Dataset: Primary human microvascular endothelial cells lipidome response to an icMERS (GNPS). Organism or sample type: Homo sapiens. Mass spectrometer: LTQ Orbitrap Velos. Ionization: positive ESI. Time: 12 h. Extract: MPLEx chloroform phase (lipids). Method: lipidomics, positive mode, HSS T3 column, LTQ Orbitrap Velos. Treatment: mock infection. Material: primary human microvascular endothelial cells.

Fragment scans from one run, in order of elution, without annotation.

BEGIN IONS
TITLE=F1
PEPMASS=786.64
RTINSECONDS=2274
314.349 75
417.239 4
418.246 9
419.354 5
473.461 43
474.355 100
475.321 75
601.604 20
END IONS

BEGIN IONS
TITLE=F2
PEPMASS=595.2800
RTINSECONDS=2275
239.287 25
322.116 27
371.089 6
539.317 39
576.934 14
578.160 100
END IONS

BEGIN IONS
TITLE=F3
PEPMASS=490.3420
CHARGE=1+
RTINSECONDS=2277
378.257 10
433.249 20
434.321 100
454.523 4
472.534 20
473.445 18
END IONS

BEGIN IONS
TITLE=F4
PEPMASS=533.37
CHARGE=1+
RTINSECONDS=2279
417.345 8
431.446 5
459.367 7
473.453 99
474.353 61
475.423 24
476.565 6
477.262 11
487.412 8
488.350 24
489.376 6
491.570 5
497.536 9
514.614 7
515.470 100
516.430 16
END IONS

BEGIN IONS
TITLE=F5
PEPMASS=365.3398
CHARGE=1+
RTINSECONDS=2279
95.085 66
97.101 32
107.085 13
109.064 17
109.101 100
111.080 12
111.116 23
113.059 87
121.101 17
123.080 31
123.116 90
127.075 25
135.116 15
137.096 34
137.132 75
141.090 14
149.132 11
151.111 27
151.148 53
155.106 24
165.127 20
165.163 30
169.122 11
179.143 22
179.179 18
193.158 13
347.330 14
365.338 23
END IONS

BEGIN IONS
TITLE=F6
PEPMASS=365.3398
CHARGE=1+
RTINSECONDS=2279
95.124 4
111.139 4
123.102 8
137.139 9
151.124 11
155.120 6
165.199 9
179.214 8
193.217 6
197.167 13
207.165 9
211.169 13
221.191 7
225.199 19
235.263 8
239.230 20
249.248 7
253.254 16
267.255 20
281.266 26
295.303 13
309.288 16
319.371 23
329.337 12
347.352 100
END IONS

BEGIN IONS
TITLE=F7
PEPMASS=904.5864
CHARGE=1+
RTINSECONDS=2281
283.314 24
287.068 23
387.156 16
619.877 14
620.559 21
627.715 15
635.439 14
719.666 15
788.676 24
811.923 17
813.070 48
813.693 42
817.681 55
818.850 30
819.700 16
827.657 18
832.915 26
841.382 22
844.951 15
846.006 16
857.536 19
868.874 14
874.556 18
876.787 27
878.601 25
886.063 24
886.829 68
887.758 100
END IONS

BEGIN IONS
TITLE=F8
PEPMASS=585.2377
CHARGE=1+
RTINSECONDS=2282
211.185 22
340.075 13
529.362 8
566.477 5
568.127 100
END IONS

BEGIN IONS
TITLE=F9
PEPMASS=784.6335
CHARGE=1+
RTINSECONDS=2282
184.073 9
207.997 9
305.129 4
361.191 100
417.254 94
473.316 27
END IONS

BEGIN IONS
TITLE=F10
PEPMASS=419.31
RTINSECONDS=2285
85.108 20
113.101 9
123.135 5
127.124 70
141.113 7
149.007 38
167.108 12
181.129 8
261.236 12
274.159 5
275.122 100
279.109 5
289.119 10
293.177 35
307.245 4
361.326 5
362.228 29
363.223 85
373.364 4
401.361 32
END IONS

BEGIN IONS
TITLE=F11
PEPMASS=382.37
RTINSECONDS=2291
310.385 10
323.348 24
337.400 4
340.405 9
354.412 100
364.397 46
365.356 6
END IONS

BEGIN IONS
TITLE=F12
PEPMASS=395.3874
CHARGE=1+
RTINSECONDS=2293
109.067 4
124.111 5
191.191 4
268.300 9
282.334 5
284.293 10
298.333 4
312.331 4
336.353 18
337.406 9
338.406 12
340.293 6
341.283 4
354.384 13
360.359 13
364.446 5
368.438 20
378.362 100
379.325 17
END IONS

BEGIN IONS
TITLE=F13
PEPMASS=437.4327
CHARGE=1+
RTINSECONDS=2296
95.099 33
97.111 34
109.110 72
111.062 42
123.099 65
125.109 57
137.098 54
138.122 16
139.138 31
151.127 100
153.146 24
165.142 51
179.171 38
191.193 29
193.173 75
207.187 25
221.198 15
233.178 26
235.285 17
275.332 20
277.266 17
375.394 13
377.437 16
381.286 27
393.393 22
401.437 64
419.440 89
420.340 15
END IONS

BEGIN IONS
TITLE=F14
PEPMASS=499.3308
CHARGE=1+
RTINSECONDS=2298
387.207 17
443.269 100
499.332 15
END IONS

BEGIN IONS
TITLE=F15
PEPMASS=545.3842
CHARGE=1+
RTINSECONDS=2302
432.472 6
433.405 10
471.487 7
482.562 4
487.749 8
488.444 19
489.405 100
499.523 7
500.393 46
509.588 5
526.665 6
527.494 58
528.505 5
END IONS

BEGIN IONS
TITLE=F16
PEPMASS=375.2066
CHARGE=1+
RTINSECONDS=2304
319.167 100
320.181 7
357.388 9
END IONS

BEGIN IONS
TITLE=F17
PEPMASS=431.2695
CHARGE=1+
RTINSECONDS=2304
314.341 4
319.144 23
375.206 100
END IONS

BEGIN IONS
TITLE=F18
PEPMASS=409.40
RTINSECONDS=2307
109.077 8
123.118 10
137.113 5
151.142 14
165.109 6
193.206 5
225.117 4
349.401 5
351.351 4
353.381 5
373.388 14
391.370 100
392.428 5
END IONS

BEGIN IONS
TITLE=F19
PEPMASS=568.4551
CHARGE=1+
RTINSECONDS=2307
123.116 19
311.293 11
368.351 100
394.366 5
568.454 26
END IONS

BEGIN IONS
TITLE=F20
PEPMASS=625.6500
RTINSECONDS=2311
312.369 60
313.343 100
314.332 54
339.285 33
569.486 6
607.505 10
608.517 6
END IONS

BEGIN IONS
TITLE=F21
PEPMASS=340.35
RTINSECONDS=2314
303.359 4
304.349 10
305.350 47
322.394 18
323.352 100
324.029 4
END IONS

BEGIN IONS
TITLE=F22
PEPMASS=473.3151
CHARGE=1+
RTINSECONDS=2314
305.129 6
361.191 68
417.254 100
473.316 100
END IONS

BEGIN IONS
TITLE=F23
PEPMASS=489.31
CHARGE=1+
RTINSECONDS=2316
321.124 18
376.211 5
377.186 100
433.247 26
END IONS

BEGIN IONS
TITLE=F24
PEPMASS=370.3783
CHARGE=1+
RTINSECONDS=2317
284.331 9
310.311 5
314.186 7
324.326 7
325.328 13
340.356 7
342.372 9
352.357 100
END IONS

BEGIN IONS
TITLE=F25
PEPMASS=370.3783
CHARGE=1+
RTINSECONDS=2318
314.294 7
325.387 6
352.395 100
353.334 10
END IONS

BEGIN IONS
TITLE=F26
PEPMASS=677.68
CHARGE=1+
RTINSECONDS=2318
184.073 100
185.076 18
227.201 7
395.268 50
END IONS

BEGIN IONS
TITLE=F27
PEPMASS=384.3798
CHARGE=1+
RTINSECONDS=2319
323.330 100
366.371 12
384.383 38
END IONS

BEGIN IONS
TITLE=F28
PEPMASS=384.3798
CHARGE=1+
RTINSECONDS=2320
323.341 100
328.388 5
366.386 31
367.345 11
END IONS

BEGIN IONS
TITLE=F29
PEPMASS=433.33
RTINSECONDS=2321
99.081 6
127.107 24
141.079 23
149.050 6
167.064 5
275.159 23
289.124 18
293.182 35
307.209 30
321.270 4
335.354 4
375.391 6
376.436 5
377.239 100
415.438 28
END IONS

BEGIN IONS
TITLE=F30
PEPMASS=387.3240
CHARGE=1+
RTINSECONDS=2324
173.105 9
201.108 100
219.137 9
331.166 6
369.310 6
370.379 5
END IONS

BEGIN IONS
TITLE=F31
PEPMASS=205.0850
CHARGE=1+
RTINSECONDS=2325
120.992 8
149.027 100
177.129 9
187.147 10
END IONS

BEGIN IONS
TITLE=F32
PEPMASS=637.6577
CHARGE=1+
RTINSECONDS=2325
107.084 6
135.079 12
163.074 13
181.084 8
184.071 9
267.894 6
283.765 6
299.972 5
346.129 8
352.936 6
381.132 6
393.085 19
401.189 14
402.190 56
403.194 35
416.689 5
420.261 6
457.250 9
458.253 37
459.255 54
484.386 6
507.263 9
524.266 11
525.191 39
581.242 100
END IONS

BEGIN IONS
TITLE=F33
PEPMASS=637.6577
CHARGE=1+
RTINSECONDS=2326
326.335 91
458.327 9
459.208 6
525.232 7
580.510 13
581.297 100
582.217 19
619.477 13
620.534 5
END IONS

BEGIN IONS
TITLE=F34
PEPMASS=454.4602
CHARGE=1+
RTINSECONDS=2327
394.414 7
419.478 4
422.508 15
423.462 4
436.421 32
437.386 100
END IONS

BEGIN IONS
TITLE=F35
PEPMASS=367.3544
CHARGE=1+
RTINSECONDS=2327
95.085 59
97.101 77
99.080 13
107.085 15
109.101 99
111.080 18
111.116 80
121.101 33
123.116 100
125.095 19
125.132 17
135.116 16
137.132 45
139.111 18
149.132 50
151.148 35
163.147 30
165.164 24
167.143 19
177.162 12
191.178 15
269.302 25
311.161 21
322.311 34
331.334 25
339.230 13
349.214 16
349.345 46
END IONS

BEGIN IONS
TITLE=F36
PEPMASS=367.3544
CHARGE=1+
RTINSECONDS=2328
123.134 5
125.131 4
137.171 6
199.188 7
227.245 7
241.278 9
255.262 10
283.200 11
297.301 10
309.322 5
311.253 18
331.394 17
349.361 100
END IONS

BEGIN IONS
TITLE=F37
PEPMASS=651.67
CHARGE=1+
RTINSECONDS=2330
326.341 8
483.191 11
539.253 100
595.316 47
END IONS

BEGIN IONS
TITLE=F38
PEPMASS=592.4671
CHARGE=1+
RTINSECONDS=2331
104.106 100
124.999 4
184.073 21
592.468 63
END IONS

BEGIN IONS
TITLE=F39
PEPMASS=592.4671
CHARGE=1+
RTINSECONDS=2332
184.050 19
233.220 5
282.246 9
300.345 4
375.238 4
391.379 4
431.507 5
479.180 8
490.522 4
505.485 5
515.544 9
529.612 6
531.032 16
532.436 20
533.444 18
534.516 9
535.498 12
536.369 32
546.583 7
547.626 9
556.550 10
573.728 14
574.539 100
575.448 52
END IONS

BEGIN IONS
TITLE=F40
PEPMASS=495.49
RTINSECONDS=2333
435.505 6
437.271 8
439.269 23
448.479 100
449.485 10
453.453 4
459.398 7
463.428 4
477.451 88
478.485 67
480.565 4
END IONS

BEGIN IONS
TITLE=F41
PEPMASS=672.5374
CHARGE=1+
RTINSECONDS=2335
475.450 35
501.448 5
560.495 100
612.601 19
END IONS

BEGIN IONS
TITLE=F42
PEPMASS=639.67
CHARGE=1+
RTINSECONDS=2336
255.176 7
314.325 53
321.308 7
326.310 51
327.304 60
328.323 35
339.341 6
353.370 20
495.422 6
505.404 9
507.490 12
523.552 11
527.523 7
535.496 6
537.428 7
538.314 7
565.527 20
577.539 6
579.561 26
581.535 12
582.665 11
583.422 100
584.468 15
603.520 10
604.694 12
621.571 85
622.595 21
627.474 7
END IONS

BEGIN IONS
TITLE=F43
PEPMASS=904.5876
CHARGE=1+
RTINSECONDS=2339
287.138 20
309.372 10
441.402 11
593.378 12
620.380 10
627.540 18
635.278 12
645.714 11
719.624 10
745.726 11
781.332 10
785.722 9
812.584 52
813.703 100
817.689 33
818.578 14
819.694 12
842.643 11
844.724 10
845.697 21
846.777 14
857.811 12
868.849 9
869.667 29
886.692 28
887.831 42
891.725 12
896.679 9
END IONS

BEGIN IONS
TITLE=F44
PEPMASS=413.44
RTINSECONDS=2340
203.259 7
217.165 6
245.231 28
255.218 6
267.334 9
287.241 11
299.305 5
301.204 12
302.139 5
312.817 5
324.324 5
329.389 6
339.371 5
343.360 5
353.432 15
354.331 6
355.328 9
357.329 23
358.384 4
366.360 13
367.432 10
371.362 4
395.406 100
396.483 33
END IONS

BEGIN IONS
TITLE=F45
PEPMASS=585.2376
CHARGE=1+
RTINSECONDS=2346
211.186 22
339.985 13
566.785 5
568.155 100
END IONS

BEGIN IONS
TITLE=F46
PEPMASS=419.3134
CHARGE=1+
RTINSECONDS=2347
71.103 8
85.116 18
113.085 4
127.091 62
149.009 21
261.141 12
275.069 100
279.220 4
289.207 7
293.206 23
307.231 4
363.218 9
401.375 24
END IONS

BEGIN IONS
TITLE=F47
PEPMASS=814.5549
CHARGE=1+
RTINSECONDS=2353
184.128 4
487.502 6
488.379 13
489.485 10
503.330 26
629.621 100
674.670 4
778.673 9
780.696 27
796.667 84
END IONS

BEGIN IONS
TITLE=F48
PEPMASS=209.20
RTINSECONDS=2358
139.175 6
149.035 99
163.201 6
167.064 49
191.053 100
END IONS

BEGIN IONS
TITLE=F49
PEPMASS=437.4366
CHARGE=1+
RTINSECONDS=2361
95.096 43
97.104 35
109.108 74
111.140 46
123.141 66
125.122 44
127.132 13
137.145 50
138.163 18
139.151 31
149.131 12
151.147 100
153.136 27
165.158 51
179.204 36
191.158 32
193.186 62
207.185 22
233.234 24
235.221 16
249.265 12
275.340 22
277.272 16
377.368 13
381.340 32
393.441 23
401.454 64
419.441 93
END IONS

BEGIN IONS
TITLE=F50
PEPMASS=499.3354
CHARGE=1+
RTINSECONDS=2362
387.207 23
443.269 100
499.332 13
END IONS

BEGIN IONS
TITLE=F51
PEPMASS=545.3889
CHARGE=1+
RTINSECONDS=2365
293.363 4
310.273 4
432.502 7
433.477 8
446.009 5
471.348 14
482.516 4
485.480 6
487.522 12
489.148 77
499.447 17
500.334 100
502.318 4
509.409 5
510.398 7
527.415 94
528.383 18
END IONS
